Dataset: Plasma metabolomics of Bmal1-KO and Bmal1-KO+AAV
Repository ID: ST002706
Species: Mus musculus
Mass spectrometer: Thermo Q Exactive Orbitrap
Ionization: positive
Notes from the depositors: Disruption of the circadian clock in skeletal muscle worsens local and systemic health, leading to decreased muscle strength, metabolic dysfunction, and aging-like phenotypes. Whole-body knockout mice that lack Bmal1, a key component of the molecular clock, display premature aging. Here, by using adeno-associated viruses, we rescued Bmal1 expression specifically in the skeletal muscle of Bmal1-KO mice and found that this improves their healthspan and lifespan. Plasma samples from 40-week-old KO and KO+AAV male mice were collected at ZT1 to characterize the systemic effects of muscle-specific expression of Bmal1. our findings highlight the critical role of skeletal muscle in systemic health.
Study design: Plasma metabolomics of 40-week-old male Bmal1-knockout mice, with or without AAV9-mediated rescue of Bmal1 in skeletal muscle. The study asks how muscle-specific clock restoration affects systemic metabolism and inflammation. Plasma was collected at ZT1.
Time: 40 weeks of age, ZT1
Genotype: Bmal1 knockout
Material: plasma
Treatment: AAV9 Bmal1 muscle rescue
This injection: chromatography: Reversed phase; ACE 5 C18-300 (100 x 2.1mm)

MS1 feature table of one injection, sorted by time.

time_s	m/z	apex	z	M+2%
51	157.039	1.2e5	-	-
51	201.036	1.2e5	-	-
51	164.128	1.1e5	-	-
51	93.055	1.0e6	-	-
51	309.129	2.8e5	-	-
51	233.076	2.4e5	-	-
51	306.213	2.3e5	-	-
51	400.091	1.3e5	-	-
51	381.078	1.3e5	-	-
51	72.045	1.2e5	-	-
51	378.109	1.1e5	-	-
51	397.118	1.5e5	-	-
51	230.185	1.1e5	-	-
51	429.070	1.1e5	-	-
51	188.175	8.2e5	1	-
51	134.081	7.6e5	-	-
51	174.089	2.7e5	-	-
51	392.863	2.3e5	-	-
51	275.013	2.0e5	-	-
51	408.837	1.6e5	-	-
51	348.946	1.5e5	-	-
51	292.985	1.5e5	-	-
51	332.094	1.1e5	-	-
52	334.905	9.9e5	-	-
52	234.962	7.6e5	-	-
52	336.902	6.9e5	-	-
52	361.058	4.0e5	-	-
52	294.918	3.7e5	-	-
52	249.003	3.2e5	-	-
52	290.987	3.0e5	-	-
52	365.104	2.3e5	-	-
52	127.050	2.3e5	-	-
52	130.086	2.0e5	-	-
52	343.160	1.8e5	-	-
52	372.879	1.8e5	-	-
52	391.073	1.7e5	-	-
52	370.882	1.7e5	-	-
52	155.081	1.5e5	-	-
52	410.834	1.2e5	-	-
52	337.052	1.1e5	-	-
52	413.008	1.1e5	-	-
52	167.106	1.1e5	-	-
52	318.931	6.7e5	-	-
52	383.040	6.0e5	-	-
52	350.879	5.2e5	-	-
52	240.988	5.1e5	-	-
52	199.048	4.7e5	-	-
52	262.970	4.5e5	-	-
52	320.928	4.5e5	-	-
52	375.099	4.5e5	-	-
52	397.080	3.8e5	-	-
52	413.055	3.6e5	-	-
52	399.013	3.5e5	-	-
52	270.939	3.3e5	-	-
52	190.025	2.8e5	-	-
52	306.961	1.7e5	-	-
52	168.043	1.6e5	-	-
52	205.999	1.5e5	-	-
52	367.157	1.3e5	-	-
52	476.975	1.3e5	-	-
52	88.076	1.2e5	-	-
52	429.028	1.2e5	-	-
52	377.032	1.1e5	-	-
52	292.920	7.3e5	-	-
52	119.083	6.3e5	-	-
52	199.004	3.4e5	-	-
52	352.876	3.3e5	-	-
52	131.057	2.7e5	-	-
52	394.861	2.1e5	-	-
52	143.031	2.0e5	-	-
52	160.048	1.6e5	-	-
52	157.083	1.4e5	-	-
52	366.853	1.1e5	-	-
52	236.960	1.1e5	-	-
52	271.002	1.1e5	-	-
52	183.073	9.4e5	1	-
52	162.076	6.1e5	-	-
52	247.042	3.9e5	-	-
52	182.029	2.9e5	-	-
52	375.136	1.9e5	-	-
52	339.076	1.8e5	-	-
52	113.024	1.8e5	-	-
52	397.035	1.7e5	-	-
52	163.977	1.5e5	-	-
52	490.793	1.3e5	-	-
52	441.035	1.2e5	-	-
52	364.920	1.1e5	-	-
52	148.039	1.1e5	-	-
52	278.944	7.2e5	-	-
52	113.032	2.1e5	-	-
52	198.010	2.0e5	-	-
52	160.096	1.9e5	-	-
52	338.900	1.8e5	-	-
52	321.078	1.6e5	-	-
52	139.038	1.4e5	-	-
52	308.894	1.4e5	-	-
52	90.526	1.4e5	-	-
52	356.905	1.4e5	-	-
52	220.100	1.3e5	-	-
52	376.889	1.3e5	-	-
52	452.819	1.1e5	-	-
53	301.042	6.3e5	-	-
53	241.079	5.5e5	-	-
53	361.095	3.4e5	-	-
53	215.016	2.9e5	-	-
53	213.084	1.6e5	-	-
53	354.908	1.3e5	-	-
53	372.100	1.1e5	-	-
53	244.078	4.4e5	-	-
53	162.095	3.5e5	-	-
53	191.102	5.7e5	-	-
53	155.045	5.5e5	-	-
53	279.034	1.2e5	-	-
53	378.886	1.1e5	-	-
53	91.055	2.1e5	-	-
53	115.087	1.8e5	-	-
53	327.128	1.7e5	-	-
53	162.112	1.3e5	-	-
53	153.054	1.1e5	-	-
53	177.026	1.1e5	-	-
53	113.096	1.0e5	-	-
53	351.125	5.5e5	1	-
53	87.044	5.2e5	-	-
53	84.081	4.8e5	-	-
53	182.102	4.3e5	-	-
53	111.044	4.2e5	-	-
53	225.107	2.3e5	-	-
53	222.019	2.1e5	-	-
53	204.086	1.6e5	-	-
53	329.143	1.5e5	-	-
53	258.817	1.3e5	-	-
53	99.044	1.0e6	1	-
53	165.075	7.6e5	1	-
53	105.104	4.6e5	-	-
53	307.050	3.9e5	-	-
53	147.065	2.2e5	-	-
53	252.992	2.1e5	-	-
53	83.050	1.8e5	-	-
53	192.086	1.1e5	-	-
54	159.062	8.5e5	-	-
54	81.034	4.4e5	-	-
54	277.089	4.3e5	-	-
54	150.997	3.9e5	-	-
54	176.066	3.0e5	-	-
54	268.967	2.1e5	-	-
54	286.071	1.7e5	-	-
54	345.006	1.6e5	-	-
54	392.901	1.1e5	-	-
54	245.015	5.4e5	-	-
54	231.097	3.7e5	-	-
54	182.048	3.2e5	-	-
54	103.039	3.1e5	-	-
54	166.971	2.5e5	-	-
54	247.013	2.1e5	-	-
54	368.123	2.0e5	1	-
54	206.045	1.8e5	-	-
54	378.924	1.6e5	-	-
54	260.988	1.2e5	-	-
54	323.024	3.1e5	-	-
54	73.065	1.4e5	-	-
54	131.533	1.3e5	-	-
54	249.027	1.2e5	-	-
54	290.948	1.2e5	-	-
54	274.974	1.0e5	-	-
54	336.940	1.7e5	-	-
54	192.046	1.3e5	-	-
54	76.040	1.1e5	-	-
54	85.029	9.5e5	1	-
54	231.010	6.5e5	-	-
54	176.008	1.6e5	-	-
54	329.032	1.4e5	-	-
54	181.008	1.3e5	-	-
54	307.099	1.2e5	-	-
55	154.026	7.5e5	1	99
55	117.068	7.0e5	-	-
55	160.034	4.5e5	-	-
55	293.062	3.8e5	-	-
55	188.175	2.0e5	-	-
55	246.984	1.6e5	-	-
55	376.927	1.4e5	-	-
55	351.067	1.1e5	-	-
55	124.075	5.4e5	-	-
55	286.114	4.0e5	-	-
55	300.106	3.2e5	-	-
55	278.981	1.7e5	-	-
55	137.132	1.1e5	-	-
55	213.063	9.6e5	1	9
55	197.089	4.7e5	-	-
55	134.027	4.0e5	-	-
55	112.051	2.1e5	-	-
55	322.088	2.0e5	-	-
55	127.075	1.7e5	-	-
55	324.069	1.2e5	-	-
55	191.018	1.1e5	-	-
55	136.021	1.1e5	-	-
55	120.987	3.1e5	-	-
56	273.047	9.4e5	1	6
56	198.097	5.2e5	-	-
56	139.531	1.9e5	-	-
56	211.043	1.4e5	-	-
56	171.051	1.1e5	-	-
56	296.065	2.8e5	-	-
56	325.111	1.4e5	-	-
56	334.977	5.4e5	-	-
56	257.073	5.0e5	1	-
56	356.959	2.7e5	-	-
56	336.974	2.2e5	-	-
56	283.027	2.1e5	-	-
56	340.985	1.8e5	-	-
56	350.950	1.6e5	-	-
56	365.104	1.4e5	-	-
56	372.933	1.3e5	-	-
56	335.094	1.3e5	-	-
56	173.051	1.3e5	-	-
56	358.956	1.2e5	-	-
56	241.079	6.3e5	1	-
56	319.003	6.3e5	-	-
56	441.108	5.6e5	1	-
56	158.961	2.9e5	-	-
56	299.001	2.9e5	-	-
56	257.052	2.8e5	-	-
56	537.056	1.8e5	-	-
56	521.083	1.7e5	-	-
56	321.000	1.7e5	-	-
56	457.082	1.6e5	-	-
56	184.058	1.6e5	-	-
56	149.023	1.5e5	-	-
56	314.974	1.3e5	-	-
57	515.075	6.5e5	1	-
57	292.992	5.1e5	-	-
57	130.966	1.7e5	-	-
57	435.091	1.3e5	-	-
57	103.076	1.2e5	-	-
57	499.101	7.6e5	1	-
57	252.173	3.8e5	-	-
57	531.049	2.5e5	-	-
57	159.969	1.2e5	-	-
57	157.077	1.0e5	-	-
57	148.096	9.9e5	-	-
57	266.164	8.9e5	-	-
57	141.958	4.0e5	-	-
57	203.102	2.5e5	-	-
57	79.018	2.1e5	-	-
57	509.065	1.6e5	-	-
57	152.022	1.5e5	-	-
57	370.133	3.3e5	-	-
57	153.091	2.0e5	-	-
57	141.066	1.0e6	-	-
57	144.065	1.0e6	-	-
57	136.048	5.1e5	-	-
57	163.111	2.7e5	-	-
57	87.079	2.4e5	-	-
57	253.042	2.1e5	-	-
57	147.112	1.8e5	-	-
58	157.060	6.5e5	-	-
58	210.164	3.2e5	-	-
58	187.107	2.2e5	-	-
58	136.093	2.2e5	-	-
58	584.062	2.0e5	-	-
58	571.083	1.9e5	-	-
58	533.129	1.0e6	1	-
58	119.016	7.1e5	-	-
58	72.056	3.5e5	-	-
58	83.061	3.2e5	-	-
58	447.134	2.7e5	-	-
58	342.095	1.9e5	-	-
58	378.150	1.0e5	-	-
58	215.066	9.8e5	-	-
58	555.110	3.4e5	-	-
58	553.134	2.7e5	-	-
58	115.050	2.3e5	-	-
58	278.079	2.2e5	-	-
58	562.082	8.9e5	1	-
58	205.118	6.7e5	-	-
58	749.202	5.4e5	1	-
58	339.037	3.0e5	-	-
58	93.074	2.9e5	-	-
58	778.154	2.8e5	-	-
58	128.070	1.2e5	-	-
58	192.106	2.8e5	-	-
58	348.149	2.7e5	-	-
59	279.119	2.6e5	-	-
59	825.218	1.1e5	-	-
59	245.136	4.9e5	-	-
59	901.234	2.4e5	-	-
59	88.039	6.1e5	-	-
59	292.149	3.9e5	-	-
59	244.128	1.8e5	-	-
59	330.139	1.0e6	-	-
59	115.063	6.1e5	-	-
59	77.080	1.2e5	-	-
59	131.081	9.9e5	-	-
59	117.085	7.8e5	-	-
59	424.166	3.4e5	-	-
59	930.185	2.5e5	-	-
59	179.048	1.1e5	-	-
59	269.125	4.8e5	-	-
59	240.049	4.7e5	-	-
59	231.145	3.3e5	-	-
59	262.138	3.2e5	-	-
59	921.238	2.9e5	-	-
59	129.091	2.6e5	-	-
59	159.137	2.0e5	-	-
60	86.060	2.4e5	-	-
60	246.181	1.8e5	-	-
60	645.123	3.3e5	-	-
60	638.097	2.8e5	1	-
60	152.070	2.5e5	-	-
60	406.154	2.2e5	-	-
60	297.107	1.6e5	-	-
60	279.191	2.1e5	-	-
60	90.526	2.8e5	-	-
60	256.092	1.5e5	-	-
61	337.059	5.3e5	-	-
61	359.006	2.7e5	-	-
61	185.055	1.7e5	-	-
61	355.011	7.4e5	-	-
61	629.149	4.0e5	-	-
61	357.007	3.6e5	-	-
61	647.098	3.0e5	-	-
61	609.145	3.0e5	-	-
61	649.095	1.9e5	-	-
61	86.060	1.8e5	-	-
61	299.158	1.8e5	-	-
61	169.122	1.7e5	-	-
61	184.094	1.5e5	-	-
61	215.164	1.4e5	-	-
61	163.110	7.3e5	-	-
61	195.074	1.6e5	-	-
61	931.189	1.5e5	-	-
61	103.039	8.3e5	-	-
61	116.107	4.3e5	-	-
61	623.134	2.5e5	-	-
61	201.087	2.4e5	-	-
61	141.091	1.8e5	-	-
61	253.179	1.6e5	-	-
61	102.091	1.6e5	-	-
61	121.050	1.6e5	-	-
62	132.056	1.6e5	-	-
62	102.051	1.5e5	-	-
62	171.138	1.5e5	-	-
62	178.009	1.4e5	-	-
62	187.107	1.9e5	-	-
62	349.015	1.5e5	-	-
62	257.113	1.4e5	-	-
62	143.106	2.9e5	-	-
62	165.090	1.4e5	-	-
62	221.153	3.5e5	-	-
62	191.091	1.4e5	-	-
62	642.105	1.2e5	-	-
63	168.032	3.0e5	-	-
63	231.098	2.3e5	-	-
63	190.014	1.7e5	-	-
63	292.574	1.5e5	-	-
63	293.612	1.3e5	-	-
63	168.065	1.2e5	-	-
63	158.037	1.1e5	-	-
63	72.081	5.0e5	-	-
63	76.040	3.7e5	-	-
63	75.045	2.1e5	-	-
63	223.063	1.5e5	-	-
63	133.069	1.4e5	-	-
63	126.022	5.3e5	-	-
63	126.016	3.1e5	-	-
63	112.076	3.1e5	-	-
63	176.055	2.9e5	-	-
63	90.526	2.8e5	-	-
63	191.018	1.3e5	-	-
63	115.050	2.0e5	-	-
63	70.065	1.7e5	-	-
63	201.122	1.5e5	-	-
63	129.102	1.2e5	-	-
63	147.065	1.1e5	-	-
63	254.076	1.0e6	1	-
63	166.026	2.3e5	-	-
63	197.089	1.3e5	-	-
63	162.168	1.2e5	-	-
64	104.034	4.2e5	-	-
64	203.102	3.1e5	-	-
64	117.091	2.0e5	-	-
64	183.101	1.4e5	-	-
64	86.024	1.1e5	-	-
64	274.102	4.2e5	-	-
64	147.112	3.8e5	-	-
64	350.015	3.8e5	-	-
64	244.128	2.4e5	-	-
64	287.171	1.2e5	-	-
64	141.127	1.1e5	-	-
64	157.097	1.1e5	-	-
64	353.034	3.0e5	-	-
64	157.122	1.8e5	-	-
64	175.511	1.2e5	-	-
64	100.076	1.1e5	-	-
65	173.128	7.5e5	1	-
65	215.149	4.3e5	-	-
65	347.015	2.5e5	-	-
65	171.063	1.4e5	-	-
65	192.032	5.6e5	-	-
65	205.118	5.1e5	-	-
65	146.081	2.5e5	-	-
